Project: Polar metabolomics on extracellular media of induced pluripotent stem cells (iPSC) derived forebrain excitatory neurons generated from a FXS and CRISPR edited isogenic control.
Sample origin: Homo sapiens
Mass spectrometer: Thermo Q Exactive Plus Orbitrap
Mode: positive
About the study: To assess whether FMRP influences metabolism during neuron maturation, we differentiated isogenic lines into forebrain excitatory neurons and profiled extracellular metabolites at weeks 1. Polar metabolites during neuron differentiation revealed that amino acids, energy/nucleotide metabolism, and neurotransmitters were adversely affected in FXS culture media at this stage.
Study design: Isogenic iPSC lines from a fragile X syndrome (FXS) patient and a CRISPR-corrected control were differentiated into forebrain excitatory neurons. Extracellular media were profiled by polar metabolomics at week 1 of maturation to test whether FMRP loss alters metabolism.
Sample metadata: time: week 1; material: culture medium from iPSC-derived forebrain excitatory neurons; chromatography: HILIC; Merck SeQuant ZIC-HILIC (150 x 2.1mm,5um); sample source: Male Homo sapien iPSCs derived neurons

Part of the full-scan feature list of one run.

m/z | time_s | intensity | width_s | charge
97.076 | 269 | 1.1e6 | 9 | -
130.159 | 269 | 9.0e5 | 6 | -
200.092 | 271 | 5.0e6 | 20 | 1
116.071 | 272 | 1.1e6 | 123 | 1
305.124 | 272 | 5.6e5 | 22 | -
220.118 | 275 | 6.5e6 | 23 | 1
130.159 | 278 | 1.1e6 | 40 | -
90.092 | 278 | 1.0e6 | 9 | -
242.100 | 281 | 6.6e5 | 23 | 1
97.076 | 282 | 1.2e6 | 19 | -
202.107 | 282 | 6.4e5 | 23 | -
111.056 | 282 | 5.2e5 | 114 | -
140.082 | 282 | 5.1e5 | 16 | -
118.086 | 284 | 1.5e7 | 162 | -
90.092 | 284 | 1.3e6 | 17 | -
112.087 | 284 | 1.0e6 | 23 | -
88.076 | 285 | 3.3e6 | 163 | -
171.149 | 285 | 2.3e6 | 16 | -
103.055 | 285 | 1.4e6 | 4 | -
470.143 | 285 | 1.2e6 | 6 | -
400.101 | 285 | 7.4e5 | 6 | -
114.066 | 285 | 7.1e5 | 14 | -
100.112 | 285 | 5.7e5 | 152 | -
74.097 | 287 | 5.9e6 | 11 | -
194.118 | 287 | 1.1e6 | 197 | -
91.055 | 288 | 9.7e5 | 6 | -
245.095 | 288 | 7.6e5 | 22 | -
118.065 | 289 | 3.9e6 | 6 | -
104.058 | 292 | 1.7e6 | 7 | -
345.087 | 292 | 9.5e5 | 16 | 1
120.076 | 294 | 2.5e6 | 7 | -
166.076 | 294 | 1.2e6 | 16 | -
166.106 | 294 | 1.1e6 | 16 | -
120.074 | 294 | 1.0e6 | 16 | 1
418.112 | 294 | 7.4e5 | 24 | 1
166.068 | 294 | 6.8e5 | 14 | -
120.093 | 295 | 1.0e6 | 6 | -
156.042 | 295 | 6.9e5 | 23 | -
350.121 | 297 | 2.9e6 | 17 | 1
166.079 | 297 | 2.9e6 | 11 | -
126.101 | 297 | 2.2e6 | 16 | -
93.070 | 297 | 7.3e5 | 13 | -
329.142 | 297 | 6.2e5 | 19 | -
119.073 | 297 | 5.0e5 | 10 | -
120.081 | 298 | 4.5e8 | 16 | 1
103.055 | 298 | 3.3e7 | 10 | 1
118.065 | 298 | 1.5e7 | 14 | 1
144.081 | 298 | 9.2e6 | 17 | 1
149.060 | 298 | 6.5e6 | 16 | 1
131.049 | 298 | 5.2e6 | 7 | 1
91.055 | 298 | 3.2e6 | 17 | 1
210.050 | 298 | 2.1e6 | 23 | 1
167.083 | 298 | 1.8e6 | 16 | -
102.047 | 298 | 8.8e5 | 14 | -
409.066 | 298 | 8.2e5 | 11 | -
148.076 | 298 | 6.9e5 | 13 | -
166.086 | 299 | 4.5e8 | 17 | 1
190.086 | 299 | 4.2e6 | 16 | 1
107.049 | 299 | 3.6e6 | 17 | 1
172.106 | 299 | 2.4e6 | 16 | -
121.078 | 299 | 1.9e6 | 17 | 1
188.068 | 299 | 9.2e5 | 17 | -
387.084 | 299 | 8.8e5 | 13 | -
121.065 | 299 | 6.3e5 | 16 | -
328.139 | 301 | 3.2e6 | 21 | -
207.113 | 301 | 1.1e6 | 17 | 1
105.070 | 301 | 6.7e5 | 24 | -
166.080 | 302 | 2.9e6 | 16 | -
120.088 | 302 | 8.5e5 | 20 | -
120.095 | 302 | 7.6e5 | 10 | -
140.068 | 302 | 7.5e5 | 21 | -
268.133 | 302 | 6.7e5 | 21 | -
120.071 | 302 | 6.7e5 | 10 | -
166.109 | 304 | 5.3e5 | 14 | -
121.084 | 305 | 2.4e7 | 6 | -
250.051 | 305 | 1.8e6 | 49 | -
120.086 | 307 | 1.9e6 | 17 | 1
214.091 | 307 | 1.0e6 | 53 | -
212.095 | 308 | 2.1e7 | 54 | -
171.113 | 308 | 4.1e6 | 98 | -
139.098 | 309 | 5.0e5 | 16 | -
234.077 | 311 | 5.2e6 | 44 | 1
330.059 | 311 | 2.6e6 | 17 | 1
316.136 | 311 | 7.6e5 | 22 | 1
294.154 | 312 | 1.6e6 | 24 | 1
159.028 | 314 | 2.1e6 | 17 | 1
137.046 | 315 | 6.8e6 | 16 | 1
104.071 | 315 | 1.1e6 | 33 | -
97.076 | 317 | 7.2e5 | 16 | 1
136.062 | 318 | 3.8e6 | 20 | -
112.051 | 318 | 6.3e5 | 17 | -
124.087 | 318 | 5.8e5 | 12 | -
86.097 | 319 | 8.1e6 | 6 | 1
74.097 | 319 | 5.2e6 | 19 | -
88.076 | 319 | 2.9e6 | 33 | -
90.092 | 319 | 1.0e6 | 10 | 1
119.090 | 319 | 8.7e5 | 204 | -
112.087 | 319 | 8.7e5 | 19 | -
171.149 | 321 | 2.1e6 | 104 | -
98.072 | 321 | 1.2e6 | 22 | 1
